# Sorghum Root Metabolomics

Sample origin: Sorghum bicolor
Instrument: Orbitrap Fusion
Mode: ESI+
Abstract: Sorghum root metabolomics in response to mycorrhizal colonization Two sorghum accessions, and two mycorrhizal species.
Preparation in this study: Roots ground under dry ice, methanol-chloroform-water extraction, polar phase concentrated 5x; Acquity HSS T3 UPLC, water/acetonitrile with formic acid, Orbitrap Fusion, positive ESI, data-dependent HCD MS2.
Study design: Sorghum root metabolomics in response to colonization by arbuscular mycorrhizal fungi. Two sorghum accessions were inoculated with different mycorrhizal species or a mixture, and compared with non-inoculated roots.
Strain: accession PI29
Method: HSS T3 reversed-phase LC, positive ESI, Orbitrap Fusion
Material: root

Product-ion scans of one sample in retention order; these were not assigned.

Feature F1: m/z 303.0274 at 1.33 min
strong (>30%): 190.988 218.983 233.010
medium (5-30%): 190.006 200.973
weak (<5%): 172.978 218.959

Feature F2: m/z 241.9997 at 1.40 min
strong (>30%): 190.989 218.984
medium (5-30%): 134.999 153.010 162.994

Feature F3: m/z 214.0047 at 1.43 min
strong (>30%): 162.993 190.988
medium (5-30%): 134.999 144.984 153.009 165.952 172.978 193.946

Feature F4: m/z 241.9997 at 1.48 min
strong (>30%): 190.989 218.984
medium (5-30%): 134.999 153.010 162.994

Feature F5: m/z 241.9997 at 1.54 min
strong (>30%): 162.993 190.988 218.983
medium (5-30%): 134.998 153.009 218.959
weak (<5%): 107.853 131.081

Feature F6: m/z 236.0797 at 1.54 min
strong (>30%): 162.043
medium (5-30%): 149.011 177.066

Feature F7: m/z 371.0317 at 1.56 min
strong (>30%): 95.060 154.134 198.123
medium (5-30%): 175.119

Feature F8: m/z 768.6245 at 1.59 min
strong (>30%): 212.842 280.830
medium (5-30%): 122.924 196.869 214.840 296.804 348.817 354.774 356.773 364.791 372.746 480.731 496.710 514.681 532.649
weak (<5%): 84.882 227.830 338.797 370.749 374.743 438.737 490.766 530.652 761.230

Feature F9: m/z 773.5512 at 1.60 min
strong (>30%): 354.773 370.747
medium (5-30%): 212.842 386.721
weak (<5%): 122.924 196.869 214.839 370.803 438.736 454.710

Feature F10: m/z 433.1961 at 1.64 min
strong (>30%): 149.011 236.079
medium (5-30%): 162.043 177.066 192.090 212.842

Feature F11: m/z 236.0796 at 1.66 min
strong (>30%): 162.043
medium (5-30%): 149.011 177.066

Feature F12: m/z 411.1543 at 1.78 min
strong (>30%): 104.107 112.050 184.064
